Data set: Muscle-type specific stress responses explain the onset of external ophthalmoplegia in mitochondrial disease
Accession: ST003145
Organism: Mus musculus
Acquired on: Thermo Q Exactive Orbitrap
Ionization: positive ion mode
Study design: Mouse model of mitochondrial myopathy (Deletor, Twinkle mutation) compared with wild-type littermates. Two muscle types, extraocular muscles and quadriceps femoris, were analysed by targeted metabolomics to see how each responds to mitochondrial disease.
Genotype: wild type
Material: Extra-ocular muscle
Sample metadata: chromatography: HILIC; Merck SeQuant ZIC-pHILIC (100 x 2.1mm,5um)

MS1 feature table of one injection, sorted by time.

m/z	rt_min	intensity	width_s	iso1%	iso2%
72.081	9.25	1.3e6	12	-	-
203.139	9.25	2.4e5	15	-	-
104.107	9.25	1.9e5	11	-	-
117.077	9.25	1.1e5	8	-	-
116.065	9.27	5.0e5	6	-	-
117.104	9.27	4.2e5	21	-	-
112.087	9.27	3.4e5	29	-	-
149.100	9.27	1.1e5	14	-	-
589.112	9.27	1.1e5	9	-	-
237.054	9.27	1.1e5	11	-	-
99.055	9.27	9.0e4	23	-	-
60.058	9.29	4.2e5	15	-	-
288.203	9.29	1.2e5	27	-	-
186.112	9.29	1.1e5	13	-	-
82.053	9.31	1.0e6	141	-	-
131.081	9.31	4.0e5	12	-	-
309.148	9.31	2.4e5	12	-	-
400.146	9.31	2.3e5	9	-	-
156.102	9.31	1.3e5	23	-	-
118.082	9.33	4.0e5	19	-	-
74.060	9.33	3.6e5	37	-	-
274.201	9.33	1.2e5	22	-	-
323.039	9.33	9.9e4	6	-	-
138.055	9.33	8.4e4	9	-	-
116.065	9.35	1.2e6	6	17	-
117.068	9.35	8.9e5	13	-	-
183.043	9.35	6.4e5	16	-	-
116.038	9.35	5.2e5	8	-	-
116.062	9.35	3.7e5	9	-	-
354.202	9.35	2.2e5	16	-	-
208.064	9.35	1.8e5	14	-	-
285.083	9.35	1.8e5	12	-	-
126.022	9.35	1.2e5	15	-	-
194.048	9.35	1.1e5	13	-	-
99.092	9.35	1.0e5	19	-	-
95.024	9.35	9.8e4	41	-	-
116.075	9.37	1.7e6	9	-	-
189.123	9.37	1.6e6	13	9	-
116.066	9.37	1.5e6	7	-	-
231.134	9.37	1.4e6	9	14	-
231.170	9.37	7.3e5	12	11	-
157.097	9.37	6.0e5	13	-	-
116.078	9.37	4.5e5	14	-	-
177.098	9.37	3.5e5	10	-	-
117.077	9.37	3.4e5	13	-	-
215.054	9.37	9.6e4	7	-	-
153.041	9.39	2.3e5	15	-	-
298.106	9.39	1.5e5	9	-	-
399.162	9.41	2.1e5	12	-	-
302.117	9.41	1.3e5	8	-	-
117.113	9.41	9.7e4	7	-	-
136.062	9.43	9.9e5	5	-	-
132.077	9.43	9.2e5	5	-	-
218.211	9.43	8.2e5	7	-	-
69.045	9.43	8.1e5	10	-	-
137.080	9.43	7.8e5	13	-	-
174.149	9.43	4.2e5	5	-	-
218.139	9.43	3.5e5	7	-	-
97.991	9.43	2.7e5	53	-	-
144.102	9.43	2.3e5	9	-	-
201.112	9.43	1.8e5	14	-	-
145.097	9.43	1.3e5	17	-	-
158.118	9.43	1.2e5	10	-	-
169.086	9.43	8.8e4	8	-	-
247.129	9.45	2.3e5	12	-	-
102.091	9.47	1.3e6	36	-	-
322.055	9.47	6.9e5	10	-	-
306.081	9.47	3.5e5	10	-	-
270.148	9.47	2.4e5	16	-	-
297.145	9.47	1.9e5	8	-	-
209.154	9.47	1.6e5	79	-	-
192.123	9.47	1.2e5	6	-	-
254.139	9.47	9.3e4	9	-	-
163.133	9.48	5.1e5	107	-	-
134.081	9.48	4.1e5	21	-	-
230.152	9.48	3.0e5	10	-	-
270.119	9.48	1.7e5	12	-	-
204.087	9.48	9.3e4	8	-	-
190.144	9.50	5.6e5	13	-	-
186.185	9.50	4.3e5	21	-	-
119.049	9.50	3.9e5	10	-	-
135.030	9.50	2.1e5	8	-	-
418.156	9.50	2.0e5	9	-	-
222.149	9.50	1.6e5	15	-	-
219.134	9.50	1.5e5	9	-	-
215.094	9.50	1.4e5	8	-	-
163.071	9.50	1.0e5	5	-	-
282.120	9.52	1.4e6	12	15	-
147.044	9.52	8.7e5	10	-	-
86.060	9.52	3.7e5	22	-	-
393.168	9.52	2.1e5	7	-	-
130.050	9.52	2.0e5	6	-	-
183.078	9.52	1.9e5	13	-	-
90.091	9.52	1.8e5	71	-	-
247.165	9.52	1.8e5	13	-	-
204.009	9.52	1.8e5	7	-	-
188.035	9.52	1.6e5	7	-	-
123.044	9.54	6.4e5	10	-	-
149.027	9.54	4.7e5	8	-	-
144.065	9.54	4.6e5	12	-	-
